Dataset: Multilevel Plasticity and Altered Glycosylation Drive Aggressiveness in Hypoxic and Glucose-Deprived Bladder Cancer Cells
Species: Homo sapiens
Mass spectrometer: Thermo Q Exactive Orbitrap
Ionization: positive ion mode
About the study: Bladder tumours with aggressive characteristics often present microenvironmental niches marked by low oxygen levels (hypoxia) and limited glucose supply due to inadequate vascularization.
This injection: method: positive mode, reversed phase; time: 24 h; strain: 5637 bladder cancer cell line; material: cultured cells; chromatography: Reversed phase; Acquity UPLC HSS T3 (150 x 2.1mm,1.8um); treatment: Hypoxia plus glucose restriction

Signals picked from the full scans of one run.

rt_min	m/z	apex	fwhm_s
5.92	211.1692	9.9e4	34
5.92	140.4883	8.9e4	59
5.92	196.0040	8.8e4	176
5.92	143.0490	8.4e4	41
5.92	125.9489	8.1e4	64
5.92	182.9192	7.0e4	15
5.92	110.0163	6.8e4	11
5.92	498.4594	6.1e4	5
5.94	136.0161	2.5e5	19
5.94	113.9600	1.2e5	45
5.94	190.1225	9.5e4	128
5.94	178.9460	9.1e4	16
5.94	182.9767	7.3e4	15
5.94	125.9815	7.0e4	26
5.96	113.9710	1.6e5	14
5.96	300.2896	1.3e5	6
5.96	181.1586	7.6e4	20
5.98	128.5140	1.2e5	65
5.98	110.0604	1.0e5	151
5.98	138.0912	6.6e4	6
6.00	253.1798	1.0e5	49
6.00	401.8741	9.8e4	63
6.00	537.1657	9.7e4	46
6.00	164.1071	9.4e4	193
6.00	205.0172	9.1e4	69
6.02	144.0807	2.5e5	829
6.02	219.9725	1.6e5	85
6.02	200.0832	1.3e5	237
6.02	79.0187	1.2e5	34
6.02	134.0966	9.5e4	485
6.05	163.5147	3.0e5	8
6.05	158.0363	2.2e5	30
6.05	348.0751	1.9e5	8
6.05	179.5396	1.8e5	8
6.05	166.0225	1.6e5	10
6.05	181.0571	1.3e5	5
6.05	284.2945	1.0e5	9
6.05	136.0387	9.5e4	24
6.05	283.0754	8.7e4	5
6.05	170.1539	7.6e4	18
6.05	379.0836	6.4e4	11
6.06	164.0631	1.9e5	8
6.06	192.5653	1.6e5	6
6.06	147.5398	1.2e5	9
6.06	144.0211	1.2e5	11
6.06	452.9788	9.7e4	6
6.06	270.1310	8.3e4	5
6.06	163.0163	7.9e4	5
6.06	240.1805	6.6e4	23
6.09	149.0184	1.1e5	8
6.09	285.8940	8.4e4	26
6.09	289.9268	7.7e4	31
6.09	125.9912	7.6e4	16
6.11	113.9966	1.3e5	72
6.11	243.0838	1.2e5	20
6.11	190.9793	1.1e5	280
6.11	192.0619	6.7e4	8
6.11	123.0919	6.2e4	10
6.11	99.0445	6.0e4	12
6.13	209.1537	2.1e5	11
6.13	198.0007	7.2e4	11
6.13	127.9540	6.0e4	26
6.15	302.9137	8.4e4	59
6.15	83.0153	8.1e4	163
6.15	413.2660	7.7e4	27
6.17	136.0159	2.2e5	34
6.17	148.9771	1.5e5	26
6.17	114.1242	7.1e4	254
6.19	302.3052	1.8e5	11
6.19	149.1173	8.6e4	18
6.19	239.1642	7.2e4	9
6.19	103.0323	7.1e4	25
6.19	102.9708	6.5e4	16
6.19	182.9197	5.9e4	18
6.21	128.5140	1.1e5	61
6.21	117.9598	8.3e4	151
6.21	206.1176	7.2e4	47
6.23	99.5128	1.1e5	170
6.23	167.0704	7.4e4	17
6.23	163.4909	7.2e4	23
6.23	175.0814	6.7e4	6
6.23	191.9776	6.7e4	14
6.23	109.0846	6.6e4	10
6.23	199.9990	6.5e4	15
6.23	265.1223	6.2e4	18
6.25	251.0000	2.9e5	10
6.25	154.9813	1.2e5	52
6.25	295.9685	8.6e4	30
6.27	333.1097	3.0e5	9
6.27	295.1538	1.9e5	8
6.27	252.9972	1.6e5	10
6.27	301.1619	1.3e5	8
6.27	364.9640	1.0e5	6
6.27	258.8969	9.3e4	28
6.27	195.0199	8.5e4	166
6.27	91.0548	7.4e4	27
6.27	179.9857	7.4e4	21
6.27	318.8866	6.1e4	8
6.30	153.0328	3.2e5	389
6.30	90.0090	2.6e5	18
6.30	348.9899	1.8e5	10
6.30	350.9870	1.7e5	10
6.30	255.1954	1.0e5	6
6.30	171.9594	9.9e4	401
6.30	118.0473	9.2e4	18
6.30	182.9714	7.1e4	26
6.30	115.9578	6.6e4	13
6.30	247.2056	6.3e4	13
6.32	366.9611	1.2e5	9
6.32	98.9846	1.2e5	9
6.32	166.0644	7.5e4	23
6.32	101.0795	6.8e4	14
6.32	162.0995	6.7e4	24
6.32	149.0598	5.8e4	14
6.34	115.9644	1.9e5	49
6.34	138.0279	1.1e5	393
6.34	329.9328	1.0e5	118
6.34	77.9993	8.5e4	33
6.34	138.0913	8.2e4	5
6.34	80.0253	7.9e4	176
6.36	284.9480	7.0e4	11
6.38	104.0307	2.6e5	228
6.38	137.9984	2.5e5	186
6.38	135.9795	2.4e5	91
6.38	103.0323	1.1e5	99
6.38	79.0187	9.0e4	18
6.38	179.1431	7.8e4	14
6.38	83.0862	7.7e4	28
6.38	114.0965	6.6e4	35
6.40	127.0755	1.8e5	92
6.40	154.9850	1.2e5	11
6.40	181.1587	8.5e4	30
6.42	99.0142	3.4e5	11
6.42	122.0603	1.8e5	390
6.42	96.9724	1.8e5	360
6.42	301.1044	1.8e5	6
6.42	154.9837	1.0e5	66
6.42	205.1587	7.2e4	19
6.42	189.1104	7.2e4	9
6.42	74.5313	7.2e4	9
6.42	214.0401	7.1e4	15
6.42	213.9829	6.0e4	11
6.44	239.9665	2.6e5	187
6.44	113.9694	1.6e5	24
6.44	126.0055	1.1e5	122
6.44	342.1911	1.0e5	5
6.44	111.0099	7.3e4	15
6.46	192.0619	7.4e4	13
6.46	170.1539	7.2e4	14
6.48	136.0644	2.4e5	33
6.48	191.9776	6.7e4	10
6.48	182.9996	5.9e4	28
6.51	148.9770	1.3e5	11
6.51	155.0418	1.3e5	69
6.51	223.1692	1.1e5	86
6.51	185.1146	9.0e4	45
6.51	141.9646	7.6e4	28
6.51	115.9578	7.0e4	15
6.53	167.1430	1.0e5	62
6.53	103.0951	6.8e4	53
6.55	154.9388	1.2e5	36
6.57	94.5460	2.8e5	336
6.57	136.0646	2.1e5	6
6.57	143.0108	7.3e4	139
6.59	136.0316	2.4e5	9
6.59	90.0090	2.4e5	13
6.59	120.0891	1.7e5	347
6.59	418.3887	1.4e5	6
6.59	386.3263	1.4e5	8
6.59	315.1199	1.0e5	6
6.59	83.0395	8.6e4	100
6.59	255.5820	8.5e4	5
6.59	195.1744	6.5e4	18
6.61	263.1603	3.0e5	8
6.61	514.3162	2.8e5	9
6.61	286.3103	2.4e5	9
6.61	254.0837	2.3e5	8
6.61	293.1148	1.6e5	6
6.61	425.0678	1.3e5	8
6.61	368.0697	1.2e5	8
6.61	306.2425	1.2e5	8
6.61	123.0488	1.1e5	29
6.61	206.1904	1.0e5	9
6.61	610.1831	9.5e4	148
6.61	97.5343	8.6e4	29
6.63	384.0413	2.1e5	9
6.65	148.9770	1.3e5	9
6.65	210.5482	1.2e5	6
6.65	263.2217	1.1e5	6
6.65	177.0911	8.5e4	148
6.65	107.0707	8.5e4	34
6.65	211.1330	7.3e4	10
6.65	154.1227	6.2e4	11
6.65	172.1525	6.2e4	18
6.65	123.0555	5.7e4	12
6.68	136.0123	3.0e5	81
6.68	81.0177	1.9e5	281
6.68	102.0619	8.6e4	152
6.68	118.0473	8.0e4	47
6.68	216.1746	7.3e4	22
6.68	125.9911	6.6e4	23
6.68	175.0814	5.9e4	13
6.69	99.0142	2.7e5	31
6.69	124.0760	8.1e4	53
6.69	149.0719	6.5e4	88
6.69	219.1128	6.4e4	18
6.69	114.0958	6.3e4	39
6.72	72.0452	1.7e5	305
6.72	424.3418	1.6e5	9
6.72	166.0645	7.7e4	19
6.72	272.9197	7.0e4	19
6.72	183.0810	6.6e4	14
6.72	168.1383	6.4e4	19
6.74	102.0069	8.9e4	79
6.74	145.9854	6.7e4	35
6.74	170.1540	6.6e4	8
6.74	127.9825	6.5e4	84
6.76	136.0297	3.1e5	13
6.76	198.1852	1.5e5	8
6.76	168.1244	1.1e5	671
6.76	328.3206	8.0e4	8
6.76	83.0862	7.0e4	15
6.76	102.1339	6.1e4	19
6.76	84.0858	6.0e4	5
6.78	356.3520	2.7e5	14
6.78	155.0013	1.4e5	47
6.78	110.0270	1.0e5	44
6.78	185.1148	7.5e4	24
6.78	74.5313	6.7e4	13
6.78	400.2719	6.2e4	18
6.80	136.0139	2.7e5	9
6.80	208.0394	2.5e5	266
6.80	165.0510	1.0e5	84
6.80	417.8463	9.2e4	32
6.80	129.1275	8.9e4	38
6.80	97.5343	8.9e4	51
6.80	413.2659	8.4e4	18
6.80	253.1796	6.9e4	22
6.82	412.3419	9.6e4	6
6.82	114.0848	8.4e4	76
6.82	192.0619	7.1e4	119
6.82	192.9763	5.8e4	10
6.82	321.8985	5.3e4	10
6.84	140.0213	1.0e5	176
6.84	258.8967	7.3e4	10
6.84	447.3465	6.1e4	8
6.87	263.1674	1.2e5	5
6.87	213.1848	7.6e4	31
6.87	241.0682	7.2e4	19
6.89	257.0993	1.2e5	17
6.89	98.5158	9.7e4	127
6.89	111.0099	7.1e4	22
6.89	181.1587	7.0e4	32
6.91	136.0304	2.9e5	16
6.91	198.9784	1.4e5	406
6.91	102.0401	1.1e5	48
6.91	205.1588	9.4e4	25
6.91	79.0186	9.1e4	23
6.91	140.9513	7.0e4	14
6.91	90.5313	6.3e4	19
6.91	136.0048	6.3e4	6
6.91	199.1303	6.1e4	14
6.93	407.7559	1.1e5	83
6.93	537.1657	1.0e5	234
6.93	150.0473	9.0e4	9
6.93	401.8740	8.5e4	50
6.93	167.0249	6.9e4	19
6.93	248.9004	6.5e4	19
6.93	84.0857	5.7e4	9
6.93	99.0445	4.9e4	6
6.95	120.5278	2.2e5	165
6.95	136.0640	2.2e5	26
6.95	148.9769	9.8e4	22
6.95	114.0868	8.4e4	65
6.95	260.9243	8.2e4	41
6.95	110.0143	7.7e4	14
6.95	89.5104	7.1e4	19
6.95	138.0912	6.6e4	24
6.95	110.1049	6.4e4	11
6.97	191.1794	1.2e5	9
6.97	219.1127	1.2e5	17
6.97	180.0444	8.7e4	131
6.97	167.0703	7.6e4	88
6.97	125.9911	6.0e4	14
6.99	306.2637	8.9e4	5
6.99	494.3239	8.0e4	11
6.99	143.0491	7.2e4	38
6.99	91.0548	7.0e4	13
6.99	163.9905	5.7e4	11
7.01	100.0148	2.0e5	114
7.01	204.0002	1.3e5	175
7.01	158.9861	1.0e5	195
7.01	373.8792	5.9e4	17
7.01	186.2217	5.8e4	17
7.04	432.2380	1.5e5	9
7.04	273.1671	6.6e4	11
7.04	154.1227	5.9e4	13
7.06	99.0142	2.0e5	11
7.06	179.1431	7.4e4	17
7.08	231.1591	9.4e4	6
7.08	179.1179	9.3e4	240
7.08	206.1176	7.3e4	121
7.08	123.0554	6.3e4	27
7.08	248.9004	6.3e4	10
7.08	209.0599	6.1e4	5
7.08	207.1591	5.3e4	10
7.10	311.9459	2.9e5	180
7.10	83.0862	7.6e4	99
7.10	195.1744	7.3e4	103
7.10	168.0103	7.0e4	28
7.10	134.0603	5.9e4	10
7.10	148.1121	5.8e4	21
7.12	170.0965	1.8e5	18
7.12	90.0749	9.7e4	140
7.12	164.1264	7.4e4	103
7.12	109.0845	6.7e4	17
7.12	129.0537	5.5e4	15
7.14	295.9684	8.3e4	113
7.16	135.0443	1.9e5	12
7.16	321.1306	1.6e5	6
7.16	332.1491	1.3e5	6
7.16	105.0339	1.0e5	42
7.16	116.0531	7.2e4	15
7.19	315.1219	2.4e5	9
7.19	353.0785	1.2e5	9
7.19	247.2056	6.3e4	10
7.19	205.0173	5.8e4	9
7.21	141.9833	1.6e5	273
7.21	165.0510	9.3e4	86
7.21	141.1273	6.1e4	9
7.23	184.9857	1.8e5	173
7.23	221.1900	7.6e4	28
7.23	112.0066	6.8e4	79
7.23	385.9022	6.0e4	14
7.25	95.0444	3.4e5	333
7.25	139.9878	3.3e5	285
7.25	214.9175	2.1e5	183
7.25	136.0162	2.1e5	62
7.25	393.7402	1.1e5	124
7.25	136.0048	1.1e5	63
7.25	205.1588	6.9e4	21
7.25	125.9816	6.0e4	37
7.27	110.0235	2.4e5	243
7.27	94.5473	1.8e5	73
7.27	149.0172	5.8e4	66
7.29	136.0632	2.3e5	8
7.29	413.2660	9.9e4	109
7.29	371.2401	9.6e4	5
7.29	275.1408	8.8e4	6
7.29	165.0676	8.3e4	13
7.29	147.0917	6.2e4	106
7.31	201.1638	3.2e5	12
7.31	161.1325	2.7e5	40
7.31	254.2114	1.4e5	10
7.31	178.1590	1.1e5	12
7.31	371.2645	7.8e4	60
7.31	109.0845	6.8e4	88
7.31	216.1748	6.1e4	19
7.33	342.3365	2.6e5	9
7.33	502.2927	1.6e5	6
7.33	159.1169	7.0e4	23
7.33	189.1103	6.5e4	99
7.36	354.2848	1.6e5	8
7.36	171.1021	6.4e4	5
7.36	114.0957	5.7e4	23
7.36	186.2217	5.6e4	19
7.38	273.1695	2.7e5	8
7.38	135.9797	2.0e5	9
7.38	295.1519	1.1e5	6
7.38	290.1960	1.0e5	5
7.38	250.1294	9.6e4	5
7.40	308.1289	1.8e5	7
7.40	223.0636	1.5e5	6
7.40	252.1270	1.2e5	7
7.40	544.3397	1.0e5	6
7.40	277.1759	9.9e4	5
7.40	101.0795	7.1e4	135
7.40	124.0759	6.3e4	147
7.42	331.0019	7.0e4	80
7.42	183.1380	4.9e4	12
7.44	136.0640	2.0e5	12
7.44	314.3415	8.7e4	8
7.44	466.3290	6.9e4	6
7.44	211.0392	5.4e4	14
7.44	186.1854	5.4e4	54
7.44	129.1275	5.0e4	8
7.44	447.3468	4.9e4	10
7.46	253.1797	3.3e5	8
7.46	197.1173	8.3e4	8
7.46	452.3730	7.1e4	9
7.49	277.2372	2.8e5	6
7.49	294.2637	2.3e5	6
7.49	225.1095	9.3e4	139
7.51	185.1147	8.2e4	96
7.51	372.7461	7.9e4	77
7.51	121.0512	5.6e4	8
7.51	149.0293	5.3e4	13
7.53	90.0920	1.0e5	195
7.55	219.1954	9.3e4	5
7.55	181.1587	6.9e4	42
